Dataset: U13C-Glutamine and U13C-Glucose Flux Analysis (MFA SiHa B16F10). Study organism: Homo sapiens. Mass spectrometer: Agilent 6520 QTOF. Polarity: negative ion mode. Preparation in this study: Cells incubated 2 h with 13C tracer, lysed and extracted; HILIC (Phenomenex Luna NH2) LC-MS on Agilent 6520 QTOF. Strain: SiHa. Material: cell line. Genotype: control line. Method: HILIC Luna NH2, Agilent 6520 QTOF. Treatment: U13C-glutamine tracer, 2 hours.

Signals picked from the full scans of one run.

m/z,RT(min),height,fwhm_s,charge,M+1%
320.888,21.62,1.2e3,23,-,-
432.267,21.62,1.1e3,35,-,-
478.835,21.64,1.5e3,18,-,-
208.072,21.64,1.2e3,25,-,-
381.908,21.64,1.0e3,10,-,-
550.762,21.65,1.7e3,22,-,-
550.687,21.65,1.4e3,17,-,-
176.895,21.67,2.7e3,48,1,23
233.043,21.67,1.7e3,8,-,-
557.676,21.67,1.2e3,20,-,-
198.955,21.67,1.2e3,39,-,-
236.862,21.67,1.1e3,18,-,-
254.901,21.69,2.5e3,7,1,17
174.056,21.69,1.7e3,7,-,-
317.889,21.69,1.3e3,8,-,-
550.187,21.70,2.7e3,30,-,-
273.883,21.70,1.7e3,36,-,-
134.974,21.70,1.3e3,20,-,-
454.645,21.70,1.2e3,26,-,-
252.868,21.70,1.1e3,8,-,-
286.912,21.72,2.5e3,69,-,-
330.898,21.74,2.7e3,39,-,-
557.176,21.75,2.1e3,22,-,-
312.837,21.75,1.4e3,28,-,-
192.069,21.75,1.1e3,24,-,-
273.009,21.75,1.0e3,5,-,-
314.884,21.77,1.7e3,4,-,-
705.991,21.77,1.3e3,58,-,-
177.033,21.79,1.3e3,24,-,-
340.896,21.79,1.2e3,26,-,-
276.928,21.80,1.3e3,66,-,-
344.088,21.80,1.1e3,32,-,-
356.847,21.82,1.5e3,61,-,-
249.018,21.84,1.2e3,33,-,-
538.804,21.84,1.0e3,48,-,-
595.791,21.85,1.6e3,44,-,-
373.864,21.85,1.3e3,79,-,-
447.274,21.85,1.1e3,51,-,-
399.863,21.87,2.9e3,48,-,-
416.269,21.87,1.3e3,118,-,-
175.957,21.87,1.1e3,39,-,-
176.928,21.89,2.7e3,45,-,-
146.038,21.89,9.9e2,10,-,-
596.810,21.90,2.0e3,30,-,-
478.836,21.90,1.7e3,21,-,-
255.233,21.92,1.1e3,61,-,-
285.049,21.94,1.2e3,14,-,-
285.096,21.94,1.1e3,25,-,-
434.968,21.95,1.1e3,21,-,-
191.018,21.95,1.1e3,28,-,-
350.857,21.97,2.3e3,8,-,-
208.070,21.97,1.2e3,30,-,-
356.851,21.97,1.0e3,11,-,-
254.958,21.99,1.7e3,9,-,-
597.821,21.99,1.2e3,17,-,-
538.803,21.99,1.1e3,40,-,-
516.816,22.00,1.2e3,17,-,-
176.980,22.02,1.6e3,18,-,-
264.008,22.02,1.3e3,48,-,-
621.825,22.04,1.4e3,40,-,-
381.903,22.04,1.3e3,32,-,-
630.791,22.04,1.1e3,38,-,-
330.848,22.05,3.1e3,292,-,-
408.827,22.05,1.7e3,23,-,-
390.814,22.07,1.5e3,53,-,-
265.004,22.07,1.1e3,15,-,-
595.800,22.09,1.7e3,38,-,-
459.829,22.09,1.2e3,66,-,-
230.862,22.09,1.0e3,6,-,-
271.094,22.09,9.9e2,30,-,-
254.905,22.10,2.4e3,49,-,-
177.033,22.12,1.1e3,8,-,-
270.931,22.14,2.6e3,7,1,29
254.955,22.14,1.7e3,6,-,-
285.094,22.14,9.8e2,15,-,-
235.922,22.15,1.1e3,81,-,-
138.935,22.17,2.5e3,9,-,-
295.889,22.17,1.6e3,162,-,-
193.054,22.19,1.3e3,75,-,-
699.800,22.19,1.1e3,14,-,-
422.865,22.19,9.8e2,5,-,-
198.953,22.22,1.1e3,18,-,-
332.878,22.24,1.4e3,8,-,-
344.089,22.25,1.6e3,27,-,-
230.858,22.25,1.2e3,23,-,-
330.996,22.25,1.1e3,38,-,-
174.060,22.27,2.1e3,64,-,-
176.980,22.27,1.4e3,11,-,-
208.932,22.29,1.7e3,12,-,-
491.800,22.29,1.5e3,53,-,-
350.910,22.29,1.3e3,25,-,-
392.849,22.29,1.1e3,18,-,-
475.301,22.29,1.0e3,45,-,-
614.707,22.30,1.6e3,23,-,-
350.859,22.32,2.1e3,49,-,-
193.902,22.32,1.1e3,53,-,-
1103.390,22.34,1.8e3,28,1,59
452.823,22.34,1.3e3,58,-,-
552.195,22.35,2.2e3,22,-,-
492.798,22.35,1.4e3,160,-,-
